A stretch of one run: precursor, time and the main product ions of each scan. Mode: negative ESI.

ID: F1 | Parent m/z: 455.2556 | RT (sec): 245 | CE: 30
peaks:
438.2532[0.22] 438.2327[1.00] 366.2094[0.51] 322.2218[0.19] 251.1517[0.59]
234.1275[0.24] 184.1320[0.29] 180.1031[0.21] 168.0718[0.34] 114.0520[0.28]
88.0383[0.25] 61.9890[0.13] 59.0151[0.22]

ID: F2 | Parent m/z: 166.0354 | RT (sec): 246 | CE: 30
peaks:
122.0317[0.43] 92.0267[0.37] 79.9549[0.70] 59.0155[0.60] 45.9933[0.26]
42.0001[1.00]

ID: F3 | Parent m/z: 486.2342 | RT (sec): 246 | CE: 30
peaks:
442.2696[0.04] 265.1468[1.00]

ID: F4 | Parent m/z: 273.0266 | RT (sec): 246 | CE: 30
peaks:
273.0282[1.00] 175.0637[0.02] 99.0447[0.03] 96.9579[0.41]

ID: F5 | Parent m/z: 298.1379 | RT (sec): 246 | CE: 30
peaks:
177.9712[1.00] 167.0465[0.97] 124.0428[0.63] 61.9886[0.74]

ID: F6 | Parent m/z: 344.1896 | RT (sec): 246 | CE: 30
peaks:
225.1278[0.44] 202.0217[0.22] 201.0282[0.15] 197.1375[0.15] 183.1129[0.07]
165.0989[0.14] 157.0371[0.03] 157.0283[0.07] 122.9741[0.19] 94.9827[0.18]
82.0323[0.05] 61.9891[0.02] 60.0142[0.02] 59.0139[1.00]

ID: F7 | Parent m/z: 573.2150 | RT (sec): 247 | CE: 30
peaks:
573.2122[1.00] 493.0735[0.25] 492.4225[0.12] 486.2499[0.18] 241.0524[0.09]
193.0581[0.15]

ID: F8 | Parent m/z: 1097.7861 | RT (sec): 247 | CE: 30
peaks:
1097.8739[0.03] 1097.7935[1.00]

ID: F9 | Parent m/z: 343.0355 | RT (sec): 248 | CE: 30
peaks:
283.2611[0.05] 283.1076[0.05] 254.8719[0.02] 216.9031[0.03] 201.0232[1.00]
157.0325[0.08] 115.0900[0.02] 59.0137[0.40]

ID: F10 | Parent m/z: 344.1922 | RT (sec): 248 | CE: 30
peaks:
284.2641[0.03] 283.2647[0.03] 225.1352[0.18] 217.9709[0.03] 207.1249[0.02]
202.0253[0.17] 201.0223[0.16] 197.1372[0.02] 183.1108[0.07] 158.0367[0.05]
157.0380[0.04] 122.9759[0.13] 59.0139[1.00]

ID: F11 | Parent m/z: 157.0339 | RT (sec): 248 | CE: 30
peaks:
59.0144[1.00]

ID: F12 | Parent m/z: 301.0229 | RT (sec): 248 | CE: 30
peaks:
248.9718[0.21] 241.0040[0.12] 201.0245[0.34] 175.0135[0.10] 174.9903[0.14]
159.0117[1.00] 59.0144[0.48]

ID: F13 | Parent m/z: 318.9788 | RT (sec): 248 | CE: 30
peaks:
258.9734[0.81] 236.9921[0.58] 216.9528[0.18] 176.9702[1.00] 143.0019[0.60]
59.0160[0.58]

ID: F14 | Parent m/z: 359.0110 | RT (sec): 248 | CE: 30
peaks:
217.0303[0.06] 217.0026[1.00] 201.0233[0.29] 174.9931[0.02] 173.0116[0.33]
157.0342[0.09] 156.9783[0.07] 59.0146[0.26]

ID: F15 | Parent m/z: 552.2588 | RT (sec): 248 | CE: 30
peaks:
552.2560[1.00] 534.2438[0.20] 508.2705[0.13] 508.2408[0.83] 490.2435[0.06]
478.2337[0.78] 448.2274[0.12] 221.0949[0.17] 216.1351[0.04] 177.0315[0.23]
154.0418[0.11] 152.9968[0.04]

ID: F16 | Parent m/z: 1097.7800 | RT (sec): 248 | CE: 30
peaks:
1097.8562[0.07] 1097.8364[0.01] 1097.7928[1.00]

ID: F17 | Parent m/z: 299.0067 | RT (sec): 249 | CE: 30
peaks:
223.0267[0.08] 217.0009[0.70] 216.9479[0.08] 214.9198[0.05] 201.0256[0.10]
198.9926[0.11] 192.0525[0.03] 173.0120[0.54] 172.9622[0.21] 156.9802[0.20]
144.1202[0.04] 88.0457[0.03] 61.9907[0.06] 59.0135[1.00]

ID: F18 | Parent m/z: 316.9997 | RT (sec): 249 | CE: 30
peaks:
298.9889[0.14] 280.9834[0.05] 256.9811[0.15] 217.0012[0.46] 212.9340[0.06]
194.9077[0.20] 174.9903[0.11] 173.0129[0.32] 159.0134[1.00] 141.0080[0.07]
116.9287[0.18] 115.0246[0.13] 95.9767[0.14] 59.0145[0.58]

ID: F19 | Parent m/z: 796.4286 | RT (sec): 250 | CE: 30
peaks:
796.4401[1.00] 793.8815[0.01] 752.4105[0.04] 752.3956[0.03] 752.3654[0.01]
672.3539[0.03]

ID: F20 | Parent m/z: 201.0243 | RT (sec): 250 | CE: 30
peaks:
59.0140[1.00]

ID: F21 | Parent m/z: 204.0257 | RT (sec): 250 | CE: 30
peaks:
61.9884[0.24] 61.0202[0.48] 60.0150[0.71] 59.0152[1.00] 45.9929[0.42]

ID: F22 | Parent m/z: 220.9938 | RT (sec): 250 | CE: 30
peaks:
160.9734[0.03] 147.0476[0.13] 91.0507[0.08] 73.0428[0.13] 73.0360[0.05]
61.9863[0.17] 59.0154[1.00]

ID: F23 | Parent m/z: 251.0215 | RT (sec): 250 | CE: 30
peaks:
65.9985[0.15] 61.9896[1.00]

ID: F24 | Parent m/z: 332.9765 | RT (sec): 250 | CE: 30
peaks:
272.9555[0.27] 254.9509[0.58] 241.0041[1.00] 217.0041[0.24] 173.0172[0.53]
156.9739[0.20] 138.9673[0.09] 113.0272[0.09] 96.9569[0.40] 72.9980[0.07]
59.0139[0.34]

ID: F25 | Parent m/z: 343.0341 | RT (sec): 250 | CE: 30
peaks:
201.0259[1.00] 157.0334[0.29] 59.0149[0.77]

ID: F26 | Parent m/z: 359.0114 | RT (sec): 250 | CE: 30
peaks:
298.9957[0.06] 258.9718[0.06] 217.0018[1.00] 201.0270[0.37] 173.0123[0.28]
157.0315[0.12] 156.9774[0.02] 61.9892[0.03] 59.0147[0.44]

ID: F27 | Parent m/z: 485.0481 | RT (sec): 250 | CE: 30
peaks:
468.2465[0.14] 201.0238[1.00]

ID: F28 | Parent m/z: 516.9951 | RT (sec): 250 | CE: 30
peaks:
374.9881[1.00] 217.0023[1.00]

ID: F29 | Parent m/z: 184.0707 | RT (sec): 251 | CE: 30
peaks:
74.0291[0.44] 42.0012[1.00]

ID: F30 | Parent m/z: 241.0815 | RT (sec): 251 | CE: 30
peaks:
158.9599[0.98] 114.9745[1.00] 80.0460[0.09] 59.0145[0.72]

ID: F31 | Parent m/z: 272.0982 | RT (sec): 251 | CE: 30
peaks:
130.0842[1.00] 61.9837[0.19]

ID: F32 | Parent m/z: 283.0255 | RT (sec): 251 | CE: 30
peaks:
61.9884[1.00] 59.0138[0.08]

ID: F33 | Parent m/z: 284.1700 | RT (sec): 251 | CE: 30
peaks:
183.1105[0.57] 158.0359[0.11] 94.0312[0.13] 61.9896[1.00] 59.0131[0.20]
41.0157[0.03]

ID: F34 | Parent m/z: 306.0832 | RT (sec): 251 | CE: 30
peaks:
147.0502[1.00] 61.9881[0.79] 59.0136[0.27]

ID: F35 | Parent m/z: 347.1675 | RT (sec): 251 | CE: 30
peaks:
248.9777[1.00] 61.9892[1.00]

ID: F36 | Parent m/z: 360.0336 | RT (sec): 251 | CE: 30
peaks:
218.0043[0.87] 217.0028[1.00] 202.0349[0.50] 201.0246[0.42] 173.0167[0.08]
173.0089[0.23] 59.0154[0.52]

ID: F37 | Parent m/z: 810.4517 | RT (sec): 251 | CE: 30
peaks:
810.4880[1.00] 810.4496[0.25]

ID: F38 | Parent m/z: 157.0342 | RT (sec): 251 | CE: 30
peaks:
59.0146[1.00]

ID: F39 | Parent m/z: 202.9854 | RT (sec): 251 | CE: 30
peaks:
61.0184[0.02] 59.0137[1.00]

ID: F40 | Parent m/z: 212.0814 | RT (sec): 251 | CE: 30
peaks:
130.0879[1.00]

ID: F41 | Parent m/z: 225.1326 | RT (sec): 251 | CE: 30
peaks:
98.9945[0.65] 59.0152[1.00]

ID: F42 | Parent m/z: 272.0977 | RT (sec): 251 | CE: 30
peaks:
130.0867[1.00]

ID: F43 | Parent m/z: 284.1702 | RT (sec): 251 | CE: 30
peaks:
225.1342[0.05] 202.0247[0.03] 183.1093[0.23] 61.9883[1.00] 59.0158[0.16]

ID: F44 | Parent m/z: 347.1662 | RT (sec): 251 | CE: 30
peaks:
248.9926[0.08] 248.9787[0.42] 248.9609[0.08] 147.0552[0.02] 61.9889[1.00]
59.0141[0.12]

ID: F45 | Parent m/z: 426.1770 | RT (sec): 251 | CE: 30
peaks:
339.1581[0.79] 307.1207[1.00] 306.1438[0.75] 279.1315[0.95] 274.1143[0.35]
265.0954[0.46] 141.0203[0.68]

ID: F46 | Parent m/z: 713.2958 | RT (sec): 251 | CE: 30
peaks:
485.2618[0.75] 171.0077[1.00]

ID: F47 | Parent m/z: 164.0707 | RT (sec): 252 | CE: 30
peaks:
103.0567[1.00]

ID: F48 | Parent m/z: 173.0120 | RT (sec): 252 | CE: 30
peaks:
136.9371[1.00]

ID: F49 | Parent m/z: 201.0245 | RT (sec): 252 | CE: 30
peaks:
59.0143[1.00]

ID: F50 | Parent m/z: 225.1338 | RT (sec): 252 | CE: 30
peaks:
149.0050[0.69] 59.0137[1.00]

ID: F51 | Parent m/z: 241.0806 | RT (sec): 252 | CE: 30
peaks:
159.0226[0.23] 158.9572[0.23] 115.0239[0.80] 114.9690[0.60] 71.0124[0.63]
59.0144[1.00]

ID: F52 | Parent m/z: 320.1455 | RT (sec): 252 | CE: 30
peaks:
217.9534[1.00] 177.9760[0.45]

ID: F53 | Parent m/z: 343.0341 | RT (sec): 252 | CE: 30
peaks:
201.0260[1.00] 157.0367[0.27] 59.0143[0.37]

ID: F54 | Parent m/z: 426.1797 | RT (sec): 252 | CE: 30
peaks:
339.1435[0.97] 306.1465[0.92] 290.0974[0.75] 274.0984[0.15] 265.0968[1.00]
202.0168[0.37] 201.0237[0.25] 141.0195[0.62]

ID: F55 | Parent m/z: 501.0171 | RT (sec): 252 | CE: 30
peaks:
359.1507[0.06] 359.0117[0.69] 217.0031[1.00] 201.0226[0.28] 130.0850[0.04]

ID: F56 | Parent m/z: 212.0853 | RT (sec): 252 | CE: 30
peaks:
130.0909[0.50] 130.0865[1.00] 59.0143[0.34]

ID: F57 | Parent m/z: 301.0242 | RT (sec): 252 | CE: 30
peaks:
248.9748[0.08] 201.0297[0.16] 200.9885[0.03] 159.0133[1.00] 156.9815[0.03]
115.0253[0.13] 59.0152[0.33]

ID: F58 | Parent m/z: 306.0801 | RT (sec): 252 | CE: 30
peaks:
153.9994[0.92] 147.0456[0.45] 72.0087[0.24] 61.9885[0.73] 59.0123[1.00]

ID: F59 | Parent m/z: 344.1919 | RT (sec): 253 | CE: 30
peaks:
242.1397[0.07] 225.1348[1.00] 208.1128[0.05] 207.1235[0.03] 202.0369[0.03]
202.0216[0.05] 201.0226[0.06] 197.1429[0.07] 183.1118[0.26] 154.0964[0.05]
94.0304[0.03] 84.0540[0.03] 59.0141[0.21] 41.0144[0.03]

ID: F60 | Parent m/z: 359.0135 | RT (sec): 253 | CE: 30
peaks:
322.9915[0.06] 217.0031[1.00] 201.0532[0.03] 201.0244[0.20] 174.9947[0.02]
173.0132[0.24] 157.0339[0.06] 156.9865[0.08] 156.9789[0.03] 59.0140[0.42]

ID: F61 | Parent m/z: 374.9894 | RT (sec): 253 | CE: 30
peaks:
338.9669[0.04] 217.0019[1.00] 173.0118[0.22] 156.9796[0.05] 59.0132[0.16]

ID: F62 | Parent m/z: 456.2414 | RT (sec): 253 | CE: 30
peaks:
456.2429[0.97] 215.1436[1.00]

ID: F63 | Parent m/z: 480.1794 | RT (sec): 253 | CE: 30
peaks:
443.9647[1.00] 107.0227[0.49]

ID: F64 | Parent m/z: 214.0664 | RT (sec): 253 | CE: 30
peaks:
130.0860[1.00]

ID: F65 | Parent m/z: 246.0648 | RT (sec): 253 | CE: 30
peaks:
130.0910[1.00] 87.0463[0.14] 59.0135[0.28]

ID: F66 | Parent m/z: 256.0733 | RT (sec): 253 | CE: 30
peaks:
214.0615[0.06] 197.0392[0.09] 141.0473[0.08] 138.0254[0.04] 126.0248[1.00]
111.0011[0.07] 59.0181[0.02] 58.0312[0.02]

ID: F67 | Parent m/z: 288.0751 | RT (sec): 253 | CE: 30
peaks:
142.9656[0.06] 130.0865[1.00] 98.9748[0.03] 97.0396[0.03]

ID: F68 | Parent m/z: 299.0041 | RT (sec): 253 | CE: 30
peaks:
223.0142[0.14] 217.0073[0.14] 216.9969[0.07] 201.0256[0.39] 173.0111[1.00]
59.0147[0.73]

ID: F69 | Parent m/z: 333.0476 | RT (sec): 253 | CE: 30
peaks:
296.9603[0.85] 272.9607[0.25] 241.0191[0.23] 240.9984[1.00] 217.0004[0.11]
175.0012[0.26] 174.9872[0.66] 150.9673[0.18] 138.9736[0.06] 113.0277[0.26]
96.9601[0.68] 59.0154[0.32]

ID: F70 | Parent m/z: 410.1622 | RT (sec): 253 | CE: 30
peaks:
174.9993[0.03] 124.9829[0.03] 61.9875[1.00]

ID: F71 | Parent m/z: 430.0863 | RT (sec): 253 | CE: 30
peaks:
288.0759[1.00] 272.0896[0.12] 216.9980[0.11] 130.0889[0.84]

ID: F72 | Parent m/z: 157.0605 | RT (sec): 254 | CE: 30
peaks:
59.0141[1.00]

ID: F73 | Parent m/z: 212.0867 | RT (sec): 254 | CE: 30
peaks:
130.0941[0.22] 130.0876[1.00] 125.0269[0.22] 82.9966[0.09] 59.0151[0.60]

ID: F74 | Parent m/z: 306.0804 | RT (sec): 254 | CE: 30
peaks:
164.0710[0.63] 147.0440[1.00] 61.9918[0.65]

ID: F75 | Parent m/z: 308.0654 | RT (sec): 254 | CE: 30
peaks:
147.0397[1.00]

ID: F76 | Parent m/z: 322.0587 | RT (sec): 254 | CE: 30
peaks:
304.0564[0.96] 164.0735[0.35] 147.0465[1.00] 105.0072[0.56] 104.9964[0.28]
61.9885[0.87] 58.9974[0.63]

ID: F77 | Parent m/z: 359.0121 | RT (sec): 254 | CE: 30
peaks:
269.0950[0.05] 217.0010[1.00] 201.0252[0.18] 173.0128[0.31] 157.0312[0.03]
156.9840[0.04] 59.0135[0.27]

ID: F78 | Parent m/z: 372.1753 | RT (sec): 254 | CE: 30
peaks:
354.0953[0.60] 272.0880[0.26] 272.0783[0.78] 212.0792[0.46] 212.0737[0.92]
187.0700[0.65] 159.0101[1.00] 130.0501[0.81] 65.9973[0.39] 61.9880[0.37]

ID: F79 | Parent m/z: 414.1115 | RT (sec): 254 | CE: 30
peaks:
354.0467[0.41] 354.0379[0.62] 201.0205[0.47] 130.0862[1.00]

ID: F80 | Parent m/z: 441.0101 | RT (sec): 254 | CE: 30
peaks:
217.0045[1.00] 216.9917[0.17] 201.0264[0.24] 59.0138[0.04]

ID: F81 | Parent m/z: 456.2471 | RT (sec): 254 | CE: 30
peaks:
456.2434[1.00] 209.0912[0.12] 144.0694[0.22] 129.0656[0.07]

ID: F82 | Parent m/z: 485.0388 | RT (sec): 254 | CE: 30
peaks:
343.0343[0.35] 201.0348[0.93] 201.0157[1.00]

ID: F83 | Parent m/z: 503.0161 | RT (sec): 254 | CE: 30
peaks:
361.0302[0.14] 217.0036[1.00]

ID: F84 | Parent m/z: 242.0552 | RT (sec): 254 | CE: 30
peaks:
61.9933[0.26] 61.9886[1.00]

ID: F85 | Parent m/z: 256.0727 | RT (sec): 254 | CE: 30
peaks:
214.0659[0.06] 197.0370[0.03] 197.0298[0.03] 141.0482[0.10] 138.0251[0.07]
126.0248[1.00] 111.0102[0.04] 111.0002[0.05] 72.0077[0.02] 58.0286[0.05]

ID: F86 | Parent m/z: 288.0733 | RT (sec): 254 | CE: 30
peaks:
226.0344[0.09] 154.0635[0.04] 142.9649[0.07] 139.0548[0.03] 130.0873[1.00]
61.9874[0.08] 59.0133[0.04]

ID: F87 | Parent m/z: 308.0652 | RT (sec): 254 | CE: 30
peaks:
158.9579[1.00] 112.0408[0.34] 61.9880[0.12]

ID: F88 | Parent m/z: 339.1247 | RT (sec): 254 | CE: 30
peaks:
94.0288[1.00]

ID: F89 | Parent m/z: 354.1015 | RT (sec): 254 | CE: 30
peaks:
275.9436[0.49] 272.0933[0.64] 130.0847[1.00]

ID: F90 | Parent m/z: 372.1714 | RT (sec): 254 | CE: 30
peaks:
372.1710[1.00] 212.0745[0.30] 143.0756[0.50] 130.0536[0.24] 112.0401[0.11]
74.0247[0.18]

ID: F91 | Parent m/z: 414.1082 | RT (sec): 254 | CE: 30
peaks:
354.0376[0.47] 272.0931[1.00] 228.1666[0.08] 201.0235[0.16] 130.0860[0.63]

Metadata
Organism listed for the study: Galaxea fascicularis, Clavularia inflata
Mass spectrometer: ABI Sciex 6600 TripleTOF
Preparation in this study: Frozen holobiont ground, extracted with methanol/acetonitrile/water (2:2:1), dried, reconstituted in acetonitrile/water; HILIC (BEH Amide) LC-MS/MS on TripleTOF 6600, IDA, positive and negative modes.
Study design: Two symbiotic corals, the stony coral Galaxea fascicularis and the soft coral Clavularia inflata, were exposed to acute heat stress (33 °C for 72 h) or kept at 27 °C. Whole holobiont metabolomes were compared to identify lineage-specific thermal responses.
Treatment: heat stress (33 °C)
Material: whole coral holobiont
Method: HILIC, negative mode
Time: 72 h
Dataset: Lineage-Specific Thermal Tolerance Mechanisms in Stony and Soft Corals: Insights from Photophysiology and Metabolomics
